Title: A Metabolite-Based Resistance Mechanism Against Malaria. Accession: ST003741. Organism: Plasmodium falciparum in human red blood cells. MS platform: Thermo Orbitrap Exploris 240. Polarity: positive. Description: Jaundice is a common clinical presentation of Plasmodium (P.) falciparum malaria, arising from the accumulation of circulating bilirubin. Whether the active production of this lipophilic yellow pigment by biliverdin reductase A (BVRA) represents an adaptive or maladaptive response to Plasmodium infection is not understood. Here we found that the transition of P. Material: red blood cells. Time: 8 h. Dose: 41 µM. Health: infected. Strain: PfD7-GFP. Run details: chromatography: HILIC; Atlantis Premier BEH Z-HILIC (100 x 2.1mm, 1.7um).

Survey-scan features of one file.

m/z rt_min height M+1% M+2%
115.1227 7.29 3.4e5 - -
195.1224 7.29 3.1e5 - -
84.9110 7.29 1.3e5 - -
112.0948 7.29 1.3e5 - -
470.8106 7.29 8.7e4 - -
190.1434 7.29 7.3e4 - -
212.1059 7.29 7.0e4 - -
162.1068 7.29 6.7e4 - -
194.1171 7.31 5.1e5 - -
113.1070 7.31 4.3e5 - -
130.1587 7.31 3.4e5 - -
70.0650 7.31 1.9e5 - -
102.1275 7.31 1.5e5 - -
284.2062 7.31 1.2e5 - -
86.9084 7.32 3.0e5 - -
184.0940 7.32 2.2e5 7 -
123.0550 7.32 1.9e5 - -
184.1804 7.32 1.9e5 - -
132.1016 7.34 6.2e5 - -
139.1227 7.34 3.2e5 - -
162.1086 7.34 1.0e5 - -
88.0754 7.35 2.8e5 5 -
64.0156 7.35 2.0e5 - -
162.1079 7.35 1.2e5 - -
217.1042 7.35 9.0e4 - -
156.1492 7.37 6.9e4 - -
130.1587 7.38 3.2e5 - -
494.8106 7.38 2.0e5 - -
83.0601 7.38 1.9e5 5 -
182.1648 7.38 1.4e5 12 -
375.3210 7.38 9.3e4 27 -
157.1333 7.38 7.6e4 - -
393.3383 7.38 6.9e4 - -
219.0971 7.40 2.5e5 - -
115.1227 7.41 3.7e5 - -
215.1386 7.41 3.7e5 12 -
184.9851 7.41 3.1e5 - -
88.0754 7.41 2.7e5 6 -
167.1539 7.41 1.3e5 - -
114.0911 7.41 1.2e5 - -
100.1118 7.43 1.4e5 - -
210.1961 7.43 7.0e4 - -
305.1476 7.44 3.4e5 - -
182.0804 7.44 1.3e5 - -
307.1431 7.44 1.2e5 - -
113.1071 7.46 4.2e5 - -
146.1649 7.46 4.1e5 8 -
79.9894 7.46 1.2e5 - -
143.1540 7.46 1.1e5 - -
264.8439 7.46 6.9e4 - -
368.2189 7.48 2.1e5 14 -
156.0418 7.48 1.4e5 - -
189.0520 7.48 1.3e5 - -
315.1561 7.48 8.0e4 - -
144.1380 7.48 7.5e4 - -
210.0886 7.48 7.5e4 - -
266.1512 7.48 6.7e4 - -
206.8854 7.49 5.6e5 - -
233.0781 7.49 4.4e5 9 6
103.0387 7.49 3.3e5 - -
230.1513 7.49 2.1e5 - -
102.0911 7.49 8.1e4 - -
140.9945 7.51 1.3e5 - -
289.1405 7.51 8.0e4 - -
357.2394 7.51 8.0e4 27 -
351.0711 7.51 7.8e4 - -
694.6784 7.51 6.7e4 - -
277.1042 7.52 4.9e5 11 7
202.1433 7.52 1.6e5 10 -
190.1433 7.52 1.3e5 - -
165.0542 7.54 2.2e5 - -
459.3073 7.54 9.1e4 - -
171.0743 7.54 7.3e4 - -
347.1823 7.54 7.1e4 - -
415.2812 7.54 6.9e4 - -
503.3333 7.54 6.9e4 - -
188.1009 7.55 5.6e5 4 -
321.1304 7.55 1.6e5 - -
530.2808 7.58 3.2e5 - -
122.9208 7.58 1.4e5 - -
60.3037 7.58 9.2e4 - -
222.9401 7.60 4.0e5 - -
260.8960 7.60 2.6e5 - -
124.9281 7.60 8.9e4 - -
365.1564 7.60 8.6e4 19 -
606.1927 7.60 6.6e4 40 -
568.2366 7.61 1.6e5 24 -
344.8571 7.61 1.5e5 - -
428.8182 7.61 8.6e4 - -
112.8955 7.63 1.8e5 - -
264.0125 7.63 1.7e5 - -
531.2845 7.63 9.1e4 - -
300.0838 7.64 2.3e5 - -
338.0396 7.64 1.7e5 - -
425.9148 7.64 1.7e5 - -
190.9115 7.64 1.2e5 - -
258.9956 7.64 7.0e4 - -
230.0785 7.66 2.9e5 - -
341.9536 7.66 1.3e5 - -
259.9906 7.66 1.2e5 - -
